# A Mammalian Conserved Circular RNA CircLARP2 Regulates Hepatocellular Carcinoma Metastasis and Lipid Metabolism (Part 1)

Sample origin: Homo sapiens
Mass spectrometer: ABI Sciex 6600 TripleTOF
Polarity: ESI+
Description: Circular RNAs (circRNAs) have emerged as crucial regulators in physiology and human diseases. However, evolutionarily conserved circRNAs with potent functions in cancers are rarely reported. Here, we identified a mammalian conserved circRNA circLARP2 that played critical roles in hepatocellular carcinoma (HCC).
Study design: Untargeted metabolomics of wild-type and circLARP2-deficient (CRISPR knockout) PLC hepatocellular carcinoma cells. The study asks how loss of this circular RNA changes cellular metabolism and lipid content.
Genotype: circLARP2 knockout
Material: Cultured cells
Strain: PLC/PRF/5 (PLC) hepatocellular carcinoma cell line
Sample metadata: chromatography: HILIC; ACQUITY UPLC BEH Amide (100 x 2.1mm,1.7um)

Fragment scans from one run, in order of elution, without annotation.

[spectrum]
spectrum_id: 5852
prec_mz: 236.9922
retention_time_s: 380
59.050,100%

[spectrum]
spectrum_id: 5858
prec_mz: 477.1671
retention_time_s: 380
86.095,2%
104.107,31%
221.022,65%
280.099,100%

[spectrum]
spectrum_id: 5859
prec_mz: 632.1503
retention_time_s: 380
104.107,6%
130.048,6%
160.036,6%
177.028,6%
184.072,6%
217.060,6%
258.099,12%
280.038,6%
280.073,12%
280.090,12%
295.066,6%
297.085,6%
298.042,55%
355.086,6%
375.177,6%
375.196,12%
473.118,100%
473.142,23%
473.154,6%
632.156,23%

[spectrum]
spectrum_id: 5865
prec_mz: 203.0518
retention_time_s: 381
46.061,33%
58.997,100%
70.063,67%
72.080,33%
74.069,33%
86.991,33%
100.017,100%
116.017,67%

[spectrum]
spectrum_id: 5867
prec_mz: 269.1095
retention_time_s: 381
123.055,100%
152.017,50%
152.026,50%
152.061,50%
170.040,50%
224.089,100%
233.088,50%
233.101,50%
251.097,50%

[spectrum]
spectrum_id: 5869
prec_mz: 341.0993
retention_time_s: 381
67.041,20%
70.059,10%
76.021,80%
85.027,31%
86.095,20%
100.020,100%
104.107,31%
109.024,10%
116.011,41%
116.020,10%
116.029,10%
118.039,10%
127.044,20%
130.048,10%
142.026,20%
144.019,10%
154.046,10%
157.037,10%
158.016,10%
162.026,51%
164.980,10%
175.059,10%
176.988,10%
179.043,20%
192.067,20%
192.079,20%
203.042,31%
209.091,10%
213.130,10%
221.018,51%
234.069,10%
234.087,10%
257.061,20%
269.047,10%
306.102,10%
324.110,10%

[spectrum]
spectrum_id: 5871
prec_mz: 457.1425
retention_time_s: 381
70.060,4%
86.092,8%
104.108,50%
198.976,11%
200.035,15%
203.048,8%
221.020,74%
280.090,100%
281.104,8%
302.078,4%
457.141,4%

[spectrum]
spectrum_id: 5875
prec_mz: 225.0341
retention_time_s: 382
62.978,50%
83.057,50%
84.043,50%
93.039,50%
104.984,50%
104.995,50%
110.069,100%
225.034,50%

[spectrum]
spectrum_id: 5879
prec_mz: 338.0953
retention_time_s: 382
71.083,6%
86.092,18%
100.075,6%
104.100,6%
111.079,6%
146.983,100%
155.033,6%
221.020,24%
279.012,6%

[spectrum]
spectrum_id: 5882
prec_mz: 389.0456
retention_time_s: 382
101.059,6%
104.106,6%
132.050,6%
167.992,6%
187.955,6%
187.976,19%
187.998,13%
189.980,13%
203.064,6%
207.990,6%
212.114,6%
233.982,50%
234.976,6%
234.993,6%
235.998,100%
236.030,6%
251.008,13%
251.023,6%
251.988,6%
252.089,6%
328.018,6%
345.038,6%
389.049,57%

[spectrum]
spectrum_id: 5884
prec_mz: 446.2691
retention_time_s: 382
86.092,25%
104.106,25%
115.088,25%
169.100,25%
186.126,25%
194.088,25%
200.058,25%
211.112,50%
211.130,75%
219.127,25%
228.129,50%
228.150,50%
228.159,50%
243.083,25%
298.140,25%
298.166,25%
315.166,50%
315.184,25%
333.199,100%
333.217,25%
345.129,25%
358.199,25%
416.166,25%
428.238,25%

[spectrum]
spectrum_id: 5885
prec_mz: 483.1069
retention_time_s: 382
104.109,75%
221.005,25%
236.992,75%
280.083,100%
280.100,75%
296.044,25%
296.071,75%
421.022,25%
481.580,25%

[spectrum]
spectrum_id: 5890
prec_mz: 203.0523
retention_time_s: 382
58.996,33%
70.067,100%
72.081,33%
74.070,33%
84.042,33%
86.986,33%
100.024,100%
116.013,33%
158.131,33%

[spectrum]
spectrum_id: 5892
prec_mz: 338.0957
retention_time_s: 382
71.076,6%
86.095,17%
104.103,11%
121.091,6%
136.076,6%
146.982,100%
155.030,6%
206.061,11%
221.020,23%
279.012,6%
280.083,11%

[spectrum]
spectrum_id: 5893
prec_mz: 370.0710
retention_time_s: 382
84.040,22%
85.037,11%
107.988,11%
113.032,11%
118.001,11%
122.016,11%
129.062,11%
130.043,22%
131.040,33%
142.059,11%
148.036,22%
169.994,11%
171.009,33%
177.022,44%
192.034,100%
194.043,22%
205.996,11%
224.007,22%
235.021,33%
265.047,11%
265.099,11%
298.050,11%

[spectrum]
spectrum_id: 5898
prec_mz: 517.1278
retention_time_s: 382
86.097,1%
104.109,17%
211.104,1%
221.024,20%
260.037,1%
279.228,1%
280.090,100%
369.173,1%
403.059,1%
446.238,1%
446.259,1%
487.174,1%
517.127,4%

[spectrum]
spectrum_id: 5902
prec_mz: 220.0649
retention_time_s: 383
61.010,33%
84.042,100%
138.050,33%
177.063,67%
177.118,33%

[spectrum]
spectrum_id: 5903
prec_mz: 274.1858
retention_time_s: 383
60.056,33%
70.063,100%
83.054,33%
84.078,33%
98.054,33%
112.084,33%
116.070,67%
121.027,33%
125.035,33%
141.096,33%
167.989,33%
175.111,33%
214.159,33%

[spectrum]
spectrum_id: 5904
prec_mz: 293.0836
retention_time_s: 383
102.054,100%
205.974,100%
249.015,100%

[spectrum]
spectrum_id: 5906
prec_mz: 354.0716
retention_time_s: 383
86.092,25%
86.100,50%
104.100,25%
131.043,25%
132.992,50%
162.945,50%
162.951,100%
206.036,25%
354.067,25%

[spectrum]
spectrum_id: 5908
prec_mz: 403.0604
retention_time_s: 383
168.001,10%
182.013,10%
187.972,20%
189.987,20%
201.992,20%
203.988,10%
207.991,10%
217.991,10%
222.009,10%
229.123,10%
233.992,40%
235.995,68%
247.993,30%
250.009,100%
250.990,10%
278.015,10%
359.058,10%
403.056,65%

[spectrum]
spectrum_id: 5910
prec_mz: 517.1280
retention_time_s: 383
86.095,2%
104.104,18%
198.974,1%
221.022,21%
260.031,3%
279.221,1%
280.092,100%
288.050,1%
517.133,3%

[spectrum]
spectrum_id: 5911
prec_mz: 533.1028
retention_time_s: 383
86.099,5%
104.110,17%
131.077,3%
221.013,5%
236.992,13%
237.007,11%
241.019,3%
275.983,3%
280.088,46%
296.069,100%

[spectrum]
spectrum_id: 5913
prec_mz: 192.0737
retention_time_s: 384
58.997,100%
60.064,33%
97.074,33%
97.091,33%
100.022,67%
104.999,33%
147.057,33%
192.077,67%

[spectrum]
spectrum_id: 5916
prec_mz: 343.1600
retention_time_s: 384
84.048,6%
95.055,11%
95.063,22%
96.051,6%
96.074,11%
97.024,6%
106.059,6%
110.070,11%
121.075,11%
122.068,17%
123.091,11%
124.040,6%
128.065,6%
133.078,28%
138.104,6%
148.086,6%
149.088,6%
150.102,100%
165.102,6%
165.114,6%
166.096,6%
167.117,6%
167.145,11%
178.050,6%
192.118,6%
211.120,43%
211.132,27%
253.134,6%
307.138,6%

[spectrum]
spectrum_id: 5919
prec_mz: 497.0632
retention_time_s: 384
106.018,1%
124.932,1%
164.928,1%
167.983,12%
168.007,1%
185.982,1%
185.997,1%
198.976,27%
220.955,1%
242.002,2%
242.020,2%
249.161,1%
259.211,1%
260.033,100%
263.153,1%
280.095,1%
282.081,1%
361.972,1%
369.175,1%
405.010,1%
417.986,1%
423.014,1%
423.034,2%
436.002,8%
436.049,2%
436.061,1%
479.238,1%

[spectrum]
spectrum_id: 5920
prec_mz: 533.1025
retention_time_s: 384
70.068,6%
86.096,3%
104.107,56%
221.020,15%
236.970,3%
236.983,12%
238.046,3%
260.019,3%
276.004,6%
280.088,57%
296.069,100%
391.005,3%

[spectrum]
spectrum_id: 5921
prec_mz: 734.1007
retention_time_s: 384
198.978,1%
260.017,3%
280.102,1%
436.014,1%
497.009,1%
497.059,24%
550.937,1%
611.976,1%
673.049,2%
731.803,1%
731.841,1%
734.104,100%

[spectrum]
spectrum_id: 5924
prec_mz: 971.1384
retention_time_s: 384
497.078,1%
734.066,2%
734.093,4%
971.144,100%

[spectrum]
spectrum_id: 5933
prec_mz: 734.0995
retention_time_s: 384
167.965,1%
198.980,1%
260.017,3%
260.033,4%
396.960,1%
435.990,1%
436.008,1%
436.052,1%
497.062,27%
550.956,1%
673.045,5%
673.078,3%
731.775,1%
731.794,1%
731.817,1%
731.844,1%
734.104,100%

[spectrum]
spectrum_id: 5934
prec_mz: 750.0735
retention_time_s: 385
167.972,1%
198.968,1%
214.939,1%
242.011,1%
260.028,2%
276.001,6%
276.034,1%
436.031,2%
451.958,1%
495.499,1%
495.531,1%
497.080,19%
513.047,21%
513.117,1%
517.903,1%
529.017,1%
535.176,1%
566.892,1%
566.926,1%
627.976,1%
628.004,1%
673.064,1%
689.008,4%
689.060,2%
734.092,4%
747.759,1%
750.074,100%

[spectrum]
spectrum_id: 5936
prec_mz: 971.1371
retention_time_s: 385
734.104,3%
971.139,100%

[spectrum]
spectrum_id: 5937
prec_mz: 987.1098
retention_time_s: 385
497.071,1%
513.028,1%
513.041,1%
734.092,5%
750.058,4%
971.148,2%
971.178,1%
984.008,1%
984.056,1%
987.118,100%

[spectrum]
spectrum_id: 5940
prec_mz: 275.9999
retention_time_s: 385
132.074,100%

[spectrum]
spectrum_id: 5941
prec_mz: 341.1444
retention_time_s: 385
70.069,11%
84.044,6%
85.031,6%
100.017,6%
110.069,6%
116.061,6%
119.058,6%
132.060,6%
142.032,6%
144.010,6%
155.078,6%
192.073,100%
193.046,6%
193.060,22%
209.105,40%
209.128,6%
213.119,6%
234.082,50%
247.100,11%
276.092,11%
276.106,6%
306.099,17%
306.116,22%
324.105,11%

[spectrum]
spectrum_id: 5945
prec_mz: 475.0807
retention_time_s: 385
106.020,2%
129.089,1%
129.101,1%
157.133,1%
167.979,10%
175.074,1%
176.996,1%
185.991,3%
194.992,1%
198.980,21%
216.113,1%
216.140,3%
216.983,1%
238.040,2%
240.089,1%
242.002,1%
242.019,2%
259.215,3%
259.236,1%
260.028,100%
260.164,1%
260.196,1%
269.159,1%
311.207,2%
321.975,2%
329.207,2%
352.949,1%
352.971,1%
400.242,1%

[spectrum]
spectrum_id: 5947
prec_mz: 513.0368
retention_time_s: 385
155.073,2%
167.972,2%
185.991,2%
198.970,5%
214.955,22%
232.970,2%
242.017,2%
257.979,2%
259.217,2%
260.026,21%
275.140,3%
275.157,2%
275.996,100%
390.930,2%
414.247,2%
436.028,2%
451.958,2%
451.982,2%
452.012,2%
497.278,3%
513.037,9%

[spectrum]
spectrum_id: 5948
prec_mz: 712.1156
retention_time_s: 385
176.981,1%
195.007,2%
198.968,1%
238.038,6%
260.019,6%
260.033,6%
280.099,2%
374.951,2%
435.979,1%
435.993,5%
475.045,1%
495.503,1%
497.058,100%
498.052,1%
504.275,1%
528.923,1%
528.972,1%
589.974,2%
589.995,2%
590.022,4%
590.063,2%
620.043,1%
650.987,1%
651.020,4%
651.070,2%
712.116,7%

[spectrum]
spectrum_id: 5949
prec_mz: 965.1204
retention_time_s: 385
497.046,1%
566.875,1%
566.892,1%
566.922,2%
627.962,1%
689.004,1%
712.101,1%
728.093,1%
734.134,1%
747.682,1%
747.717,1%
747.763,1%
750.085,9%
755.518,1%
766.076,1%
795.893,1%
843.009,1%
904.081,7%
904.136,2%
936.891,1%
962.056,1%
962.087,1%
962.134,1%
965.123,100%

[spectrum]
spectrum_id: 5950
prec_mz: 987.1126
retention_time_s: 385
734.100,3%
750.016,1%
750.082,3%
750.147,1%
965.136,1%
984.008,1%
984.030,1%
984.061,1%
987.118,100%
